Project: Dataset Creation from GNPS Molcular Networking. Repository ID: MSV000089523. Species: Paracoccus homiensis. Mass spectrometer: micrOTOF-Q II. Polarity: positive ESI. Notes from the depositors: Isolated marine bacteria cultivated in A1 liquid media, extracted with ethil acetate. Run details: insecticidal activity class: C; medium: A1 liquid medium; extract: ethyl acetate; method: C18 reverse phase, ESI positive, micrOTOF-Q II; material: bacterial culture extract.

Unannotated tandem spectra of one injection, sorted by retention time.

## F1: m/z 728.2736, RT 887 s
129.146;27
160.069;27
276.994;62
303.110;37
319.120;30
333.134;31
336.107;32
340.136;32
342.083;27
365.164;32
365.328;58
372.089;36
383.326;32
384.145;37
388.126;31
391.162;36
408.056;27
413.160;36
415.132;32
417.266;43
418.013;32
419.098;167
420.145;90
430.152;32
447.104;233
448.109;80
454.058;27
459.115;32
470.193;27
504.154;134
505.159;86
515.138;27
518.159;27
566.188;30
726.185;37
728.266;999

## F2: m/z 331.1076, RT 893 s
91.049;28
97.026;30
105.081;40
117.059;30
121.046;33
131.066;32
153.078;38
158.056;32
254.079;37
264.122;39
267.179;32
270.105;41
271.037;35
283.955;107
284.090;33
284.960;57
285.947;43
286.093;104
289.116;40
293.081;37
296.084;39
297.061;46
297.146;45
298.994;115
303.100;35
311.112;142
311.961;36
312.098;40
312.165;42
313.999;109
314.997;79
315.992;38
316.076;87
318.138;37
329.117;106
331.106;999

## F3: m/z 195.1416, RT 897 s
91.045;999
95.087;179
105.037;326
106.061;484
109.062;778
115.051;515
120.038;431
124.105;610
135.139;484
137.076;547
177.091;189

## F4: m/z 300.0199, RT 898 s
93.073;22
95.081;25
96.077;25
97.101;20
100.958;23
104.048;33
105.068;36
107.042;20
107.989;29
116.055;28
121.029;33
128.061;28
133.065;26
137.002;21
149.026;21
169.978;35
237.996;62
242.969;26
252.012;174
253.024;187
254.029;103
255.023;67
255.990;24
256.958;25
269.089;45
269.975;77
271.082;35
281.177;31
282.078;26
283.183;20
283.991;45
284.993;293
285.999;40
286.986;105
298.180;37
300.018;999

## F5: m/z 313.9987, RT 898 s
95.078;153
98.002;77
103.049;77
107.048;129
117.065;140
121.022;122
129.063;77
144.955;79
145.047;76
148.070;79
155.994;82
160.065;77
224.021;79
252.021;103
253.004;124
255.060;74
257.979;87
259.117;74
270.976;95
277.220;139
280.005;147
280.103;127
281.122;76
283.102;126
284.050;72
285.997;441
287.006;90
288.002;134
296.161;232
297.146;85
297.218;87
298.032;110
298.175;214
305.124;143
311.111;77
313.997;999

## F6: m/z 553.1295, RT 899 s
102.086;126
105.069;42
107.083;33
130.066;32
132.042;46
133.093;33
261.012;247
263.007;44
291.105;32
292.126;48
293.123;53
300.016;31
305.174;33
306.113;30
319.233;35
331.115;32
337.252;73
351.160;31
365.136;60
389.266;42
392.287;29
455.372;49
496.214;74
497.371;999
498.370;428
499.383;77
515.386;548
516.383;316
517.382;60
524.198;40
533.179;32
533.395;268
534.397;115
538.157;31
551.396;384
553.131;191

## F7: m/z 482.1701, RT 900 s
100.999;281
110.063;218
120.043;468
134.052;271
144.041;415
274.141;208
278.086;222
291.084;289
293.133;239
297.116;239
303.092;299
304.081;236
305.089;950
318.065;225
324.073;362
328.058;289
330.091;271
338.162;243
344.125;285
353.243;718
365.113;390
373.024;229
388.123;250
394.132;239
405.118;260
406.118;999
407.110;355
424.123;411
426.327;225
429.246;253
445.286;232
452.121;250
453.035;215
465.284;373
466.168;211
480.145;528

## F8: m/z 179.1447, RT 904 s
91.052;999
93.057;175
94.976;28
95.080;115
97.028;110
97.069;203
103.050;235
104.058;138
105.064;368
107.078;387
109.077;152
111.078;198
117.061;345
118.062;746
118.930;69
119.084;110
121.062;612
121.159;83
161.134;166

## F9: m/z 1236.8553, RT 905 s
335.237;96
336.245;23
353.247;499
354.252;118
371.257;205
372.259;49
389.267;719
390.270;198
391.276;24
407.278;129
408.280;35
413.194;21
424.304;591
425.307;181
426.311;27
429.254;39
813.553;188
814.553;89
815.554;21
830.578;999
831.580;594
832.584;165
833.584;27
835.529;46

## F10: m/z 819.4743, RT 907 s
130.064;691
131.066;136
284.138;41
285.141;22
296.136;238
297.144;119
413.196;999
414.199;605
415.200;130

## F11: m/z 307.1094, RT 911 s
95.020;66
97.005;53
98.029;66
98.979;64
103.050;120
109.022;80
109.097;72
111.998;64
116.046;56
117.049;61
120.044;61
125.075;58
129.055;66
130.055;216
132.038;75
133.125;83
139.021;70
151.069;58
154.063;69
170.103;64
233.073;54
247.078;115
257.120;83
261.077;70
262.081;168
271.195;59
272.202;66
274.080;69
275.077;331
276.099;58
276.990;109
277.991;58
294.031;80
305.091;161
305.229;80
307.110;999

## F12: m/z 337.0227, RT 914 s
103.053;44
130.066;210
131.066;45
258.993;23
277.001;999
278.004;157
278.997;128
304.995;635
306.003;110
306.994;84
307.093;24
335.143;28
337.024;36

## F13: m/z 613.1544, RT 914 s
130.057;93
160.083;188
273.081;89
274.989;92
277.009;249
277.998;100
291.016;127
293.136;86
303.118;92
307.113;128
326.157;108
337.024;140
344.132;999
345.138;349
351.209;168
356.050;103
358.011;89
359.072;171
361.075;112
372.055;115
373.072;161
377.023;105
391.112;81
392.038;517
393.043;178
422.052;148
436.074;133
454.084;180
494.119;91
563.104;88
564.123;155
581.128;355
582.116;110
583.136;80
611.206;153
613.150;894

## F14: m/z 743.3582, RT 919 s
146.061;159
340.155;52
372.180;999
373.182;253
374.183;45
394.161;21

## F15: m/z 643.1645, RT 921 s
130.063;53
160.074;205
259.967;406
260.975;129
261.971;115
262.954;76
277.971;344
292.997;999
294.000;97
294.994;108
335.228;56
344.124;61
351.170;160
353.255;56
354.032;54
356.042;70
357.992;57
372.062;65
372.171;115
373.181;65
387.007;57
388.063;196
389.075;203
390.056;89
402.034;90
420.038;539
421.059;68
422.038;108
452.062;837
453.063;289
454.062;127
611.128;136
612.139;59
641.146;55
641.318;400
643.167;601

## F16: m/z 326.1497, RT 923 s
102.041;51
105.068;40
113.063;32
117.056;101
119.067;33
120.043;37
125.098;35
130.062;38
133.096;39
137.022;32
140.048;63
141.057;31
144.049;41
167.057;63
185.079;89
186.075;52
189.218;36
262.101;37
275.046;31
275.225;41
277.037;30
277.117;42
278.118;43
279.240;31
280.140;964
281.142;272
283.057;105
291.185;50
293.113;37
294.048;33
294.181;37
307.095;65
308.137;46
309.113;58
310.205;56
326.149;999

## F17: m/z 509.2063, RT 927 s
130.034;551
143.070;607
273.092;607
283.133;570
286.158;495
287.079;654
299.106;849
310.018;570
313.168;579
319.125;570
320.063;560
324.164;476
331.057;486
337.123;756
344.121;999
345.151;476
348.057;663
349.186;504
352.085;784
376.097;495
379.153;476
380.205;523
381.285;532
382.198;579
383.228;532
448.146;719
455.321;663
462.181;579
473.106;541
475.160;663
478.168;523
489.091;560
491.231;971
493.227;616
506.227;691
507.192;626

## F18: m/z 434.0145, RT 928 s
260.044;367
272.082;81
277.029;53
278.015;48
279.021;52
291.002;56
293.029;59
296.004;57
298.074;243
304.042;110
306.042;117
306.231;46
308.051;999
309.055;169
318.217;54
321.259;50
323.992;134
327.028;57
331.053;111
338.005;86
339.019;224
339.265;134
340.021;65
353.035;86
354.038;905
355.046;172
356.035;110
359.058;76
377.062;416
378.056;58
386.010;834
387.014;123
388.013;175
414.294;397
415.296;157
432.298;61

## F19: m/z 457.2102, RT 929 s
107.047;898
131.052;154
253.152;157
257.128;235
259.091;170
260.080;159
262.071;144
266.102;293
298.154;202
299.096;180
309.115;200
333.074;177
345.015;278
350.152;152
351.167;316
352.052;321
352.171;164
354.166;210
358.150;154
366.122;154
367.289;400
376.061;175
385.304;622
386.314;218
394.093;157
395.314;170
399.135;162
403.313;999
406.043;167
411.041;200
427.149;152
437.113;170
438.088;157
440.170;175
455.183;460
455.307;175

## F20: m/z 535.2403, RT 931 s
120.042;316
121.064;263
130.062;281
137.026;245
155.074;661
173.077;267
259.120;409
261.001;501
269.134;270
277.125;789
284.126;267
299.116;252
302.131;260
317.075;245
324.111;373
327.157;420
338.107;242
340.009;313
345.147;999
346.059;249
362.185;256
363.161;811
372.138;466
389.088;263
399.034;274
405.092;249
420.116;416
431.181;260
457.145;263
482.072;270
488.170;377
501.199;245
506.162;409
518.156;284
532.203;441
533.191;992

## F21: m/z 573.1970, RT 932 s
133.095;29
269.104;22
273.101;28
285.112;22
294.129;23
296.132;34
301.015;24
304.095;20
305.067;18
309.117;24
310.095;23
315.125;20
319.130;27
321.103;25
327.132;24
341.216;18
344.002;20
360.045;19
378.107;39
381.185;20
384.148;22
410.085;20
430.111;20
432.145;19
458.178;20
469.132;33
495.153;24
496.130;25
524.153;20
527.192;26
555.202;29
557.234;22
570.161;35
570.317;20
571.206;46
573.192;999

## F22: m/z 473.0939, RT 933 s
130.064;51
132.044;47
256.089;50
267.022;169
268.019;61
277.002;131
283.079;59
285.046;99
287.065;61
293.107;43
294.096;58
296.045;61
300.099;49
308.112;39
309.085;144
310.092;76
325.049;46
326.069;186
327.080;60
328.100;114
337.089;42
342.056;999
343.052;255
366.045;78
368.091;111
370.063;352
371.065;96
372.085;46
398.056;165
416.065;207
417.063;50
418.081;43
455.097;62
456.124;40
471.160;57
473.098;225

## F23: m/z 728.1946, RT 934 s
160.075;417
261.003;565
262.015;307
263.001;319
269.096;238
291.110;319
293.082;386
299.166;261
316.083;348
337.097;301
344.092;381
345.086;220
359.134;215
379.102;212
381.209;204
391.156;222
393.135;227
405.051;212
413.119;230
420.083;999
421.089;370
440.061;253
441.046;210
468.193;335
470.097;358
472.123;253
473.123;490
474.104;204
503.134;266
532.185;210
569.129;238
654.179;245
696.217;227
710.125;243
726.215;570
728.194;807

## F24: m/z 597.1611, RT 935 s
158.061;82
171.040;79
256.104;77
261.010;694
262.017;179
263.004;178
273.092;100
277.993;69
288.088;73
289.209;100
303.107;87
306.129;71
335.134;117
336.144;435
337.147;383
372.069;79
374.083;83
385.114;75
388.089;70
393.102;86
398.326;73
400.116;74
402.337;85
404.106;75
453.007;94
470.110;127
532.085;78
535.077;84
564.189;71
565.139;88
566.119;297
567.150;73
579.176;98
580.258;70
595.173;146
597.161;999

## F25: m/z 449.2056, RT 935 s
120.047;652
121.038;161
130.063;299
257.098;265
258.108;195
268.074;234
269.110;164
279.944;178
284.076;147
285.112;188
287.076;161
303.111;999
304.122;274
308.082;207
312.093;147
330.162;176
338.000;335
338.997;217
343.046;152
344.049;195
358.081;188
362.050;147
363.118;190
371.181;152
372.145;226
387.191;226
404.051;166
413.038;744
415.220;544
416.238;277
429.166;156
431.140;161
432.163;310
434.148;154
447.151;207
447.295;205

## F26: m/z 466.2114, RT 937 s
103.055;48
104.055;27
117.056;166
130.065;999
131.067;93
132.067;32
145.054;271
160.077;280
269.104;28
273.108;26
276.999;34
286.110;34
287.125;39
289.127;76
291.092;25
301.129;56
305.126;34
306.139;29
314.054;26
337.148;71
355.118;37
359.115;24
378.104;39
379.294;35
380.300;32
385.306;23
388.148;29
389.095;33
390.153;33
397.296;26
402.154;73
406.123;75
422.182;24
424.122;42
434.179;46
437.152;57

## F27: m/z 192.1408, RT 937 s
91.050;565
92.063;37
100.072;67
104.047;69
107.048;32
117.043;25
118.065;24
119.047;999
120.049;174
121.053;25
131.069;37
132.079;29
144.016;25

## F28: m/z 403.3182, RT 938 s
91.046;95
95.079;111
103.050;61
105.074;119
107.081;76
117.059;73
120.042;72
131.091;59
252.111;71
256.068;71
257.176;67
258.065;84
268.104;93
270.076;107
277.214;88
279.228;60
281.228;59
288.090;71
307.049;61
315.072;97
323.273;68
339.103;56
349.292;161
351.217;143
365.316;103
367.278;147
368.207;96
368.299;64
369.230;95
370.103;62
371.100;65
384.332;103
385.312;999
386.309;253
387.059;86
401.155;77

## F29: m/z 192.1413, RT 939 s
89.029;20
91.050;363
92.056;52
100.077;48
103.058;36
119.047;999
120.051;157

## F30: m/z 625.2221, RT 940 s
111.032;56
160.076;152
266.097;77
267.036;59
268.111;54
273.115;75
275.058;757
276.069;65
281.089;56
282.056;123
299.128;55
303.103;80
305.144;61
328.154;75
338.049;56
350.145;172
351.142;92
353.127;59
370.071;116
380.174;65
386.110;67
402.098;179
431.051;66
434.126;999
435.131;474
436.134;141
539.227;61
583.254;94
593.206;75
595.195;89
596.238;91
604.339;139
622.238;71
623.125;87
623.309;65
625.219;260

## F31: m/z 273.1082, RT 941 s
91.043;195
92.042;141
97.002;58
97.061;118
103.014;77
104.045;106
107.068;147
115.045;192
117.046;128
117.107;115
118.059;67
120.037;166
127.962;157
128.059;676
132.079;179
141.003;109
156.045;839
157.048;80
158.083;125
221.113;54
228.005;80
255.979;83
256.091;138
257.098;154
271.203;86
273.107;999

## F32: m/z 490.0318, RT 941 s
96.042;723
113.028;552
118.063;567
132.077;649
137.007;410
146.056;455
263.097;999
270.100;597
273.095;507
274.100;477
277.071;455
290.091;529
295.082;649
296.101;418
320.110;477
322.112;410
328.162;701
329.001;418
339.100;485
355.084;403
356.131;418
382.124;656
384.187;395
403.240;462
405.165;693
413.118;500
417.066;522
441.155;552
443.174;432
444.115;574
459.198;410
469.358;529
470.141;403
471.056;447
473.186;447
473.330;447

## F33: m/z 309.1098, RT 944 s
91.045;31
103.044;34
104.054;67
105.056;28
107.075;42
115.053;41
117.060;51
120.052;41
128.061;26
132.040;32
158.098;24
251.060;31
252.057;25
261.112;29
263.112;25
264.103;38
265.084;41
266.068;41
267.091;59
268.088;797
269.096;60
271.194;45
272.208;22
276.122;48
277.096;471
278.098;82
280.073;31
281.085;22
282.065;75
289.088;34
289.215;46
290.225;29
291.115;27
293.073;150
294.082;59
309.113;999

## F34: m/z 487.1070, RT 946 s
117.054;43
132.043;74
253.045;210
255.044;45
279.045;41
281.038;378
282.037;132
287.057;81
294.107;41
298.069;54
299.059;54
305.093;98
312.101;45
321.077;46
323.101;56
337.073;101
338.071;108
339.080;113
340.092;99
341.080;65
349.113;41
356.069;818
357.071;218
358.079;107
366.067;240
367.061;115
384.079;999
385.079;235
386.071;53
412.075;183
413.076;107
414.063;54
425.136;46
430.079;47
469.100;62
487.106;217

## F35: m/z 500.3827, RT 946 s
110.056;218
117.087;999
130.064;228
133.050;244
145.040;188
160.073;198
267.150;323
291.210;297
309.220;376
311.128;234
314.133;228
317.066;307
324.133;204
333.124;373
341.109;221
353.055;185
368.095;260
381.142;198
386.116;198
394.063;224
405.112;185
407.170;254
408.250;228
434.115;250
440.169;188
451.151;241
452.126;188
455.162;432
456.158;198
464.277;237
467.137;201
483.074;185
483.348;818
484.359;254
498.073;228
498.187;293

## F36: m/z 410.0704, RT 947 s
105.072;24
160.021;23
266.129;38
269.059;29
314.060;27
315.066;999
316.071;128
317.065;61
328.075;36
329.084;25
348.141;21
355.264;33
362.062;843
363.061;160
364.066;66
379.128;23

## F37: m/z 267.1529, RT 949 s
91.046;110
93.051;115
94.063;365
95.060;84
97.052;20
105.086;74
106.081;43
107.067;100
108.087;84
117.052;103
120.081;45
122.059;999
122.938;21
123.058;116
124.065;54
131.075;64
136.116;31
140.022;20
145.055;27
150.091;309
161.015;35
180.150;33
251.076;59
265.191;39

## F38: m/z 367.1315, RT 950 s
91.052;112
109.062;101
130.059;177
257.129;83
260.093;85
262.983;71
269.109;85
272.082;77
272.977;90
273.092;112
275.094;83
281.104;209
282.097;99
290.981;151
291.101;112
292.022;79
302.059;121
305.091;120
306.119;84
315.065;95
318.057;589
319.065;200
322.123;109
325.122;71
329.024;152
331.207;76
336.114;85
337.145;277
338.146;138
347.041;172
347.137;76
348.217;96
350.085;400
351.084;239
365.137;999
367.132;680

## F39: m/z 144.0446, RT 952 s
94.990;287
113.029;999
117.251;53
126.036;978

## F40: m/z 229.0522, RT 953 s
85.998;33
89.035;181
95.085;44
105.066;21
109.102;29
111.052;34
111.982;44
116.049;999
117.051;135
121.037;41
126.031;28
129.991;38
134.057;77
144.046;644
145.050;75
157.075;20
169.089;20
